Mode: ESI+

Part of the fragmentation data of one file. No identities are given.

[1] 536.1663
[59.061]=6
[74.097]=4
[83.062]=3
[90.977]=7
[102.128]=100
[103.132]=4
[130.160]=3
[157.085]=5
[158.965]=7
[371.165]=15

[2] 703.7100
[57.071]=9
[59.061]=4
[74.097]=3
[90.977]=5
[102.128]=72
[103.132]=3
[107.968]=3
[116.054]=3
[157.085]=4
[158.965]=5
[172.117]=3
[184.074]=100
[185.078]=3
[371.164]=11
[445.317]=4
[489.343]=5
[533.370]=6
[577.397]=6
[621.423]=6
[665.449]=7
[685.441]=9
[701.552]=4

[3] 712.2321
[74.097]=4
[102.128]=100
[103.132]=4
[107.968]=4
[130.160]=3
[157.085]=5
[371.164]=16
[537.395]=4
[659.490]=3
[701.552]=6

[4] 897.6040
[57.071]=9
[59.061]=4
[90.977]=5
[102.128]=72
[158.965]=5
[184.074]=100
[371.164]=11
[489.343]=5
[533.370]=6
[577.397]=6
[621.423]=6
[665.449]=7
[685.441]=9
[709.475]=7
[731.544]=4
[753.503]=7
[782.569]=11
[808.586]=5
[839.710]=4
[855.217]=5
[871.580]=10
[877.728]=24

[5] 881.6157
[57.071]=9
[59.061]=5
[90.977]=5
[102.128]=72
[158.965]=5
[184.074]=100
[371.165]=11
[489.344]=5
[533.370]=6
[577.397]=6
[621.423]=6
[665.450]=7
[685.440]=9
[709.475]=7
[731.546]=4
[753.502]=6
[782.569]=11
[797.531]=4
[808.587]=5
[839.711]=4
[871.580]=10
[877.728]=24

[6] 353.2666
[83.061]=2
[102.128]=71
[103.132]=3
[107.967]=3
[116.054]=3
[157.085]=4
[172.117]=3
[184.074]=100
[185.078]=3

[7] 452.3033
[83.061]=100
[83.086]=38
[151.077]=3
[226.952]=10
[283.264]=10
[339.291]=4
[359.259]=3
[361.276]=9

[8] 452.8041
[83.061]=2
[102.128]=71
[103.132]=3
[107.967]=3
[116.054]=3
[172.117]=3
[184.074]=100
[185.078]=3
[357.149]=2
[371.165]=11
[401.290]=2
[445.317]=4

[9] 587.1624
[83.061]=2
[102.128]=71
[184.074]=100
[185.078]=3
[371.165]=9
[577.397]=5

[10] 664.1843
[59.061]=5
[74.097]=3
[83.062]=3
[90.977]=5
[102.128]=72
[103.132]=3
[107.967]=3
[157.084]=4
[158.965]=5
[184.074]=100
[185.078]=3
[357.150]=2
[371.165]=11
[401.291]=2
[445.317]=4
[489.344]=5
[533.370]=6
[537.393]=2
[577.397]=6
[621.423]=6

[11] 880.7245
[80.949]=76
[82.946]=15
[90.977]=100
[96.923]=24
[98.920]=6
[106.951]=11
[112.896]=4
[150.015]=3
[158.965]=22
[174.939]=2
[216.925]=22
[218.922]=5
[226.953]=30
[232.898]=6
[242.927]=5

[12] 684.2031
[74.097]=4
[102.128]=100
[103.132]=4
[130.160]=3
[157.084]=5
[537.393]=3
[622.427]=2

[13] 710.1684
[64.978]=5
[73.047]=8
[83.061]=34
[90.977]=55
[107.967]=31
[158.965]=54
[371.165]=94
[373.160]=4
[385.181]=21
[476.300]=3
[541.129]=10
[565.250]=3
[575.502]=3
[581.370]=9
[599.497]=8
[625.399]=16
[641.510]=3
[671.526]=30
[685.440]=100
[701.549]=27
[704.565]=4
[707.176]=3

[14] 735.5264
[59.061]=70
[71.086]=49
[73.048]=12
[83.062]=49
[85.102]=21
[90.977]=82
[107.967]=42
[157.084]=57
[158.965]=79
[355.072]=33
[372.168]=24
[385.180]=31
[498.315]=22
[625.398]=24
[647.173]=63
[669.431]=21
[671.527]=47
[685.440]=100
[701.550]=41
[729.532]=23
[731.547]=72
[735.522]=8

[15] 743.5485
[74.097]=64
[83.061]=70
[86.097]=31
[107.967]=64
[146.983]=28
[537.393]=53
[564.646]=12
[575.502]=6
[577.519]=5
[625.399]=27
[641.510]=7
[659.490]=30
[689.165]=8
[701.549]=56
[721.481]=15
[725.552]=6
[726.512]=8
[727.510]=13
[729.532]=34
[731.549]=100
[735.522]=10
[741.560]=22

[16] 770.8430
[74.097]=3
[83.061]=3
[102.128]=71
[103.132]=3
[107.967]=3
[116.054]=3
[157.085]=4
[172.117]=3
[184.074]=100
[185.078]=3
[371.165]=11
[445.317]=4
[489.344]=5
[533.370]=6
[577.397]=6
[621.423]=6
[665.449]=7
[685.440]=9
[701.549]=4
[709.476]=7
[753.502]=6
[760.585]=3

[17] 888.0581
[59.061]=20
[83.061]=14
[90.977]=22
[107.967]=12
[158.965]=22
[385.181]=8
[581.370]=4
[625.399]=6
[647.172]=14
[671.526]=12
[701.549]=11
[729.532]=6
[731.549]=20
[759.576]=6
[780.554]=15
[801.593]=6
[839.713]=19
[853.724]=5
[855.216]=48
[867.711]=8
[877.728]=100
[883.705]=5

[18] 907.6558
[107.967]=26
[158.965]=46
[373.160]=4
[537.393]=22
[541.129]=8
[564.646]=5
[659.490]=12
[671.446]=24
[689.165]=3
[726.512]=3
[729.532]=10
[731.455]=25
[741.560]=4
[801.593]=8
[841.724]=7
[853.724]=10
[855.216]=100
[863.625]=3
[869.229]=4
[869.717]=5
[895.736]=8
[907.656]=32

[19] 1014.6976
[83.062]=3
[102.128]=71
[103.132]=3
[116.053]=3
[157.084]=4
[172.117]=3
[184.074]=100
[185.078]=3
[371.165]=12
[577.397]=5
[621.423]=6
[647.173]=5
[701.549]=4
[731.548]=5
[780.554]=3
[803.600]=3
[839.711]=5
[871.579]=9
[879.739]=5
[903.744]=50
[907.654]=3
[1003.254]=3

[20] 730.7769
[74.097]=3
[83.062]=3
[102.128]=71
[103.132]=3
[107.967]=3
[157.084]=4
[184.074]=100
[185.078]=3
[357.150]=2
[371.165]=12
[445.317]=3
[489.343]=5
[577.397]=5
[647.173]=5
[685.440]=9
[701.549]=4

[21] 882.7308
[80.949]=100
[82.946]=20
[96.923]=32
[98.920]=9
[112.896]=6
[120.005]=2
[150.015]=4
[177.026]=2
[206.895]=2
[216.925]=29
[218.922]=7
[232.898]=8

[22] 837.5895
[57.035]=100
[73.048]=8
[74.097]=33
[107.967]=31
[281.054]=6
[283.264]=2
[355.073]=26
[522.598]=2
[641.511]=3
[647.173]=54
[689.169]=6
[729.531]=14
[731.548]=55
[735.519]=4
[743.563]=4
[749.514]=7
[758.573]=14
[781.197]=11
[786.601]=18
[801.592]=16
[810.600]=14
[819.595]=8

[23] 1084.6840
[74.097]=6
[83.062]=6
[107.967]=6
[158.966]=10
[355.073]=4
[625.399]=2
[647.173]=11
[685.440]=13
[701.551]=5
[729.530]=2
[731.549]=10
[781.199]=2
[801.592]=3
[839.712]=9
[867.714]=3
[877.729]=48
[903.744]=100
[935.682]=4
[989.765]=2

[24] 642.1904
[116.053]=3
[172.117]=3
[184.074]=100
[185.078]=3
[355.073]=3
[537.393]=2

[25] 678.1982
[57.071]=9
[59.061]=5
[71.086]=4
[74.097]=3
[85.102]=3
[90.977]=5
[102.128]=72
[107.967]=3
[116.053]=3
[157.085]=4
[158.966]=5
[184.074]=100
[185.078]=3
[371.165]=11
[445.317]=4
[489.344]=5
[533.370]=6
[577.397]=6
[621.423]=6
[647.173]=6
[665.449]=7
[671.525]=3

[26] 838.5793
[57.071]=9
[107.967]=3
[116.053]=3
[172.117]=3
[184.074]=100
[185.078]=3
[355.073]=2
[537.393]=2
[647.173]=6
[731.549]=5
[780.553]=3

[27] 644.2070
[57.071]=10
[59.061]=5
[74.097]=3
[83.062]=3
[90.977]=5
[102.128]=70
[103.132]=3
[107.967]=3
[116.053]=3
[157.085]=4
[158.965]=6
[172.117]=3
[184.074]=100
[185.078]=3
[355.072]=3
[371.164]=11
[401.291]=3
[445.317]=4
[489.344]=5
[533.371]=6
[577.397]=6
[621.423]=6

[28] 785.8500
[57.071]=10
[59.061]=5
[74.097]=3
[102.128]=70
[116.053]=3
[157.085]=4
[184.074]=100
[185.078]=3
[371.164]=12
[445.317]=4
[489.344]=5
[533.371]=6
[577.397]=6
[621.423]=7
[665.449]=8
[685.440]=9
[701.551]=4
[709.475]=7
[753.503]=6
[760.584]=4
[780.552]=3
[782.570]=12

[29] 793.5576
[57.071]=100
[71.086]=51
[73.048]=9
[85.102]=26
[107.967]=31
[281.053]=7
[283.264]=3
[355.072]=26
[641.511]=3
[647.172]=68
[687.454]=10
[689.167]=4
[705.529]=3
[729.529]=11
[731.547]=61
[735.523]=4
[749.515]=7
[757.549]=4
[758.572]=14
[781.198]=22
[786.602]=15

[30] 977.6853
[522.596]=3
[537.393]=33
[564.646]=10
[641.511]=6
[701.551]=52
[726.513]=6
[727.520]=8
[729.529]=20
[736.518]=2
[741.559]=8
[743.560]=5
[802.594]=11
[824.592]=6
[839.711]=100
[863.626]=13
[876.576]=2
[887.060]=6
[907.659]=41
[933.676]=7
[935.683]=33
[977.691]=21
